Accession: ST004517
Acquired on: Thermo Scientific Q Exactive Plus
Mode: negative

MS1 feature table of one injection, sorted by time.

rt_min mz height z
7.98 421.1871 8.8e4 -
7.99 825.4584 5.3e5 1
8.01 749.4037 1.4e5 1
8.03 485.1671 5.1e5 1
8.05 237.0623 6.8e5 1
8.05 146.9661 6.0e5 -
8.05 300.0580 1.2e5 -
8.05 501.1772 1.1e5 1
8.06 229.1448 4.0e5 1
8.06 415.1362 1.5e5 1
8.07 341.1244 5.9e5 1
8.08 167.0715 7.5e5 1
8.08 387.1299 1.4e5 1
8.08 517.2083 1.4e5 1
8.09 779.4509 1.1e6 1
8.09 449.1455 1.1e5 1
8.10 157.0871 7.4e5 1
8.10 257.1662 4.1e5 1
8.10 438.2070 2.5e5 1
8.10 392.2016 2.3e5 1
8.10 301.1560 1.3e5 1
8.10 455.1971 1.0e5 1
8.10 401.1091 1.0e5 1
8.11 89.0245 8.2e5 -
8.11 817.2439 2.5e5 1
8.11 872.5219 2.1e5 1
8.11 95.0561 9.0e4 -
8.13 145.0871 2.8e5 1
8.13 445.1904 2.4e5 1
8.14 359.1251 1.6e5 1
8.15 112.9857 9.7e5 -
8.15 869.5108 4.5e5 1
8.15 293.1034 1.3e5 1
8.16 319.1301 2.4e5 1
8.16 389.0915 2.0e5 1
8.18 793.4310 1.3e5 1
8.22 755.2053 1.7e5 1
8.23 257.1663 4.4e5 1
8.23 287.6120 4.1e5 2
8.23 438.2072 2.6e5 1
8.23 392.2017 2.5e5 1
8.23 301.1561 1.5e5 1
8.23 455.1974 1.0e5 1
8.23 345.2286 9.0e4 1
8.23 288.6201 2.2e5 2
8.23 209.0797 1.6e5 1
8.24 823.4788 1.0e6 1
8.24 252.5729 9.2e5 2
8.24 785.2168 1.0e5 1
8.25 787.2324 6.4e5 1
8.25 487.1977 5.9e5 1
8.25 506.1528 1.4e5 1
8.25 497.1968 1.4e5 -
8.25 833.2395 9.5e4 1
8.25 197.8082 9.5e4 -
8.25 99.9480 8.7e4 -
8.27 303.1353 3.2e5 1
8.27 916.5508 2.0e5 1
8.27 335.1616 6.8e5 1
8.27 259.1455 1.2e5 1
8.28 457.2097 1.0e5 -
8.29 461.1855 3.2e5 1
8.30 913.5400 3.8e5 1
8.31 529.3387 3.0e5 1
8.32 273.1712 2.6e5 1
8.32 239.1293 2.1e5 1
8.33 355.1040 4.1e5 1
8.33 837.4829 1.2e5 1
8.33 503.2803 9.8e4 1
8.34 513.2347 6.1e5 1
8.34 203.1293 3.6e5 1
8.35 112.9857 1.0e6 -
8.35 245.1398 7.3e5 1
8.35 238.0779 1.6e5 -
8.36 385.1508 5.2e5 1
8.36 382.1148 2.8e5 1
8.36 399.1049 1.7e5 1
8.36 336.1093 9.9e4 1
8.37 771.2008 1.1e5 1
8.39 867.5315 7.3e5 1
8.39 497.1968 1.5e5 1
8.39 431.1562 2.5e5 1
8.39 960.5614 1.9e5 1
8.39 400.1439 1.4e5 1
8.39 104.8398 8.7e4 -
8.40 347.1140 1.8e5 1
8.40 773.2165 1.6e5 1
8.41 239.0023 9.3e4 1
8.42 241.1449 7.0e5 1
8.43 343.2129 1.1e5 1
8.43 289.0722 1.0e5 1
8.44 146.9661 6.7e5 -
8.44 957.5505 3.8e5 1
8.44 314.1402 2.1e5 1
8.45 417.1592 3.6e5 1
8.45 489.1407 1.1e5 1
8.45 482.2877 8.8e4 1
8.45 545.2588 8.5e4 1
8.46 445.1358 1.2e5 1
8.46 137.0245 1.7e5 1
8.48 259.1091 2.2e5 1
8.49 229.0179 2.1e5 1
8.49 881.5119 9.7e4 1
8.52 911.5602 6.3e5 1
8.52 407.1714 3.8e5 1
8.52 361.1660 2.1e5 1
8.52 1004.5894 1.5e5 1
8.53 384.1489 6.5e5 1
8.53 241.8993 1.3e5 -
8.53 414.1232 1.3e5 1
8.54 375.1452 8.2e5 1
8.54 288.6201 1.2e5 2
8.55 373.1297 3.6e5 1
8.55 517.1721 2.6e5 1
8.56 1001.5786 3.3e5 1
8.57 445.1906 4.9e5 1
8.60 317.0671 1.0e5 1
8.61 429.1770 5.4e5 1
8.61 399.1301 3.6e5 1
8.62 364.1805 2.1e5 1
8.62 925.5409 1.0e5 1
8.63 343.1191 2.4e5 1
8.63 332.1410 2.2e5 1
8.63 389.1248 1.0e5 1
8.65 955.5713 5.3e5 1
8.65 475.1825 4.7e5 1
8.65 443.1750 4.3e5 1
8.65 1048.6175 1.2e5 1
8.65 466.2927 1.1e5 1
8.66 387.1851 9.4e4 1
8.67 146.9661 6.8e5 -
8.67 343.0861 3.1e5 1
8.67 255.1143 1.7e5 1
8.68 815.4163 2.0e5 1
8.68 273.1712 1.3e5 1
8.69 1045.6063 2.8e5 1
8.70 200.1295 3.1e5 1
8.71 413.2008 3.2e5 1
8.71 266.6068 9.8e4 2
8.72 489.1620 1.2e5 1
8.72 397.2236 8.6e4 1
8.73 146.9661 6.8e5 -
8.74 614.3549 1.9e5 1
8.75 566.1882 9.6e4 1
8.76 466.2350 4.8e5 1
8.76 380.1466 3.3e5 1
8.77 999.5990 4.8e5 1
8.77 1092.6244 1.1e5 1
8.77 301.1562 8.7e4 1
8.77 429.1955 8.5e4 1
8.78 319.1667 3.5e5 1
8.78 257.1664 2.2e5 1
8.78 365.1722 2.1e5 1
8.78 466.2926 1.4e5 1
8.80 426.1961 1.4e5 1
8.80 341.1180 8.9e4 1
8.81 89.0246 7.7e5 -
8.81 459.1700 7.1e5 1
8.81 1089.6135 2.4e5 -
8.81 229.0814 2.0e5 2
8.84 473.2031 4.6e5 1
8.84 363.1786 1.6e5 1
8.85 514.2846 6.6e5 1
8.85 257.1299 4.8e5 1
8.85 443.1565 3.1e5 1
8.85 436.2377 1.8e5 1
8.85 331.1303 1.4e5 1
8.85 1090.6170 1.2e5 -
8.86 146.9661 6.6e5 -
8.88 1119.6608 1.1e6 1
8.88 199.0978 1.0e6 1
8.88 443.1747 7.3e5 1
8.88 519.2086 6.6e5 1
8.88 214.8803 2.7e5 1
8.88 155.1079 1.0e5 -
8.88 1043.6268 3.9e5 1
8.88 187.8613 3.0e5 -
8.88 189.8583 1.9e5 -
8.90 513.3436 9.9e4 1
8.90 364.9976 9.7e4 1
8.90 315.1355 4.0e5 1
8.90 200.1295 2.8e5 1
8.92 1133.6404 2.2e5 1
8.93 146.9661 6.4e5 -
8.93 403.1401 1.1e5 1
8.94 243.1240 7.5e5 1
8.94 297.0982 6.2e5 1
8.94 389.1245 1.8e5 1
8.94 533.1880 1.3e5 1
8.94 343.1190 1.2e5 1
8.95 319.1665 4.3e5 1
8.95 257.1663 2.3e5 1
8.95 365.1720 2.1e5 1
8.95 301.1561 9.8e4 1
8.97 146.9660 6.3e5 -
8.97 380.9925 2.9e5 1
8.97 1163.6878 9.3e5 1
8.99 1087.6340 3.2e5 1
8.99 229.1083 2.1e5 1
8.99 817.2438 2.0e5 1
9.00 416.1982 5.8e5 1
9.01 617.2617 7.1e5 1
9.01 333.1460 1.7e5 1
9.02 287.6120 1.8e5 2
9.03 517.2294 4.0e5 1
9.03 299.1866 1.0e5 1
9.04 385.1384 9.7e4 1
9.04 358.1333 8.9e4 1
9.04 380.1466 4.2e5 1
9.06 487.1825 3.0e5 1
9.06 489.1406 2.3e5 1
9.06 1177.6674 1.6e5 -
9.07 563.2348 9.2e5 1
9.07 266.6068 1.9e5 2
9.07 447.2061 1.6e5 1
9.07 580.2252 9.3e4 1
9.08 112.9857 1.1e6 -
9.08 308.1508 1.8e5 1
9.09 1131.6616 3.0e5 1
9.11 405.1560 2.5e5 1
9.11 912.5503 2.2e5 1
9.11 255.1144 1.5e5 1
9.12 529.3390 1.1e5 1
9.12 485.1823 9.6e4 1
9.13 577.2144 1.2e5 1
9.15 212.1295 1.0e5 1
9.15 360.1855 9.6e4 1
9.17 453.2862 3.9e5 1
9.17 407.2806 2.5e5 1
9.17 446.2089 9.6e4 -
9.17 631.2777 8.6e4 1
9.18 267.1241 1.1e6 1
9.18 429.1956 1.8e5 1
9.18 223.1343 1.4e5 1
9.19 416.1983 7.5e5 1
9.20 466.2926 4.4e5 1
9.20 1175.6885 2.0e5 1
9.20 139.1130 1.2e5 1
9.20 561.2557 3.4e5 1
9.20 398.1646 1.5e5 1
9.20 253.0510 1.3e5 1
9.20 154.0622 8.5e4 -
9.21 162.0232 9.4e4 -
9.22 971.5658 8.7e4 1
9.23 659.3658 9.1e4 1
9.24 531.2089 2.6e5 1
9.25 607.2612 1.1e6 1
9.25 281.1034 2.5e5 1
9.25 624.2512 1.2e5 1
9.26 146.9661 6.9e5 -
9.26 464.0994 1.7e5 1
9.26 350.0129 1.6e5 1
9.26 129.9759 1.0e5 -
9.26 727.3762 2.5e5 1
9.26 427.1798 1.6e5 1
9.27 445.1904 1.7e5 1
9.27 160.8422 1.1e5 -
9.27 167.0715 9.8e4 1
9.28 561.1980 4.3e5 1
9.28 371.1140 1.9e5 1
9.28 431.2112 1.7e5 1
9.28 353.1034 1.3e5 1
9.28 359.1141 9.0e4 1
9.29 419.1351 3.4e5 1
9.29 193.0505 2.6e5 1
9.29 345.2286 1.4e5 1
9.29 713.2878 1.3e5 1
9.30 621.2403 1.2e5 1
9.31 500.2692 3.3e5 1
9.31 620.3173 1.2e5 -
9.31 317.1972 1.0e5 1
9.33 377.1246 9.5e4 1
9.33 375.1453 4.1e5 1
9.34 162.8393 1.1e5 -
9.35 529.3387 1.5e5 1
9.35 101.9809 1.3e5 -
9.36 605.2818 3.5e5 1
9.36 526.2485 2.8e5 1
9.36 262.6207 1.0e5 2
9.36 409.2235 9.2e4 1
9.37 463.3069 9.2e4 1
9.38 603.2829 1.2e5 1
9.39 514.2847 1.4e5 1
9.41 651.2870 1.1e6 -
9.41 575.2348 2.5e5 1
9.41 668.2773 1.1e5 1
9.41 653.2948 1.0e5 1
9.41 619.3138 3.5e5 1
9.41 275.0929 1.1e5 1
9.42 146.9660 6.4e5 -
9.42 587.2879 2.7e5 -
9.42 815.4155 1.7e5 1
9.42 358.1696 9.9e4 1
9.44 445.1904 4.2e5 1
9.45 547.2189 3.3e5 1
9.45 1059.6204 9.8e4 1
9.45 551.2346 9.2e4 1
9.46 234.1137 3.5e5 1
9.46 665.2670 1.2e5 1
9.47 565.3225 1.0e5 1
9.48 241.1083 2.5e5 1
9.48 612.2885 2.2e5 1
9.50 674.3195 2.6e5 1
9.50 625.2802 2.6e5 1
9.50 689.2276 2.1e5 1
9.50 131.0712 1.8e5 -
9.50 147.3274 9.8e4 -
9.51 89.0244 8.7e5 -
9.51 611.2850 6.3e5 -
9.51 201.1134 5.7e5 1
9.51 649.3077 3.4e5 1
9.51 657.2904 2.6e5 1
9.51 293.0491 1.8e5 1
9.51 764.3744 1.1e5 1
9.51 515.1922 9.8e4 1
9.51 427.1792 9.2e4 -
9.52 527.3232 2.1e5 1
9.52 674.2807 1.8e5 -
9.55 695.3131 1.1e6 1
9.55 587.2878 4.8e5 1
9.55 712.3038 1.1e5 1
9.56 619.2609 2.1e5 1
9.56 643.3699 1.3e5 1
9.56 676.3375 1.0e5 1
9.57 339.1087 5.4e5 1
9.59 498.2900 2.0e5 1
9.59 565.3232 2.0e5 1
9.59 273.1711 1.0e5 1
9.60 373.1296 2.5e5 1
9.60 530.2798 1.5e5 1
9.62 343.1190 5.4e5 1
9.62 389.1246 2.5e5 1
9.62 815.4161 1.7e5 1
9.62 709.2929 9.3e4 1
9.62 551.2351 3.9e5 1
9.62 446.2088 2.1e5 1
9.64 301.0356 1.1e6 1
9.64 693.3342 2.4e5 1
9.65 413.2548 4.3e5 1
9.65 429.1955 1.4e5 1
9.65 1147.6545 8.7e4 1
9.67 413.2007 1.2e5 1
9.69 739.3396 9.3e5 1
9.69 756.3518 8.6e4 1
9.69 536.3232 4.8e5 1
9.69 229.1447 3.8e5 1
9.69 501.2103 1.5e5 1
9.70 288.6199 3.1e5 2
9.70 643.3701 2.3e5 1
9.70 663.2873 2.0e5 1
9.70 309.1016 9.8e4 -
9.71 301.2023 2.9e5 1
9.72 499.3281 1.7e5 1
9.74 418.2814 4.4e5 1
9.74 359.1141 3.0e5 1
9.74 435.2715 2.2e5 1
9.74 527.3231 1.6e5 1
9.74 753.3409 9.0e4 1
9.76 653.3393 1.4e5 1
9.77 266.5885 7.1e5 2
9.77 289.1561 2.6e5 1
9.77 737.3605 2.1e5 1
9.77 409.2235 1.5e5 1
9.77 335.1617 1.2e5 1
9.77 448.2377 9.9e4 1
9.78 149.0609 6.1e5 1
9.78 307.0727 3.6e5 1
9.78 370.0683 1.0e5 1
9.78 534.1842 9.9e4 -
9.79 446.2087 2.1e5 1
9.79 344.1572 1.2e5 2
9.80 513.3436 2.9e5 1
9.80 788.4308 1.0e5 1
9.81 783.3885 7.9e5 1
9.81 526.2485 1.0e5 1
9.81 453.2859 8.9e4 1
9.82 146.9661 5.9e5 -
9.82 565.3231 2.2e5 -
9.82 223.0978 1.3e5 1
9.82 598.3599 1.3e5 1
9.82 269.1397 1.2e5 1
9.82 552.3545 1.1e5 1
9.82 499.3279 2.1e5 1
9.83 464.3017 1.3e5 1
9.84 360.1852 2.2e5 1
9.84 707.3133 1.7e5 1
9.84 545.2790 9.6e4 1
9.85 146.9660 5.6e5 -
9.85 491.2865 8.8e4 1
9.87 413.2005 5.1e5 1
9.87 214.8802 1.5e5 -
9.87 551.3708 9.3e4 1
9.88 456.1700 2.1e5 1
9.88 781.4095 1.8e5 1
9.90 432.2427 1.5e5 1
9.91 423.2752 7.5e5 1
9.91 146.9660 5.6e5 -
9.91 513.3435 2.9e5 1
9.91 486.2708 8.7e4 1
9.92 827.4159 7.8e5 1
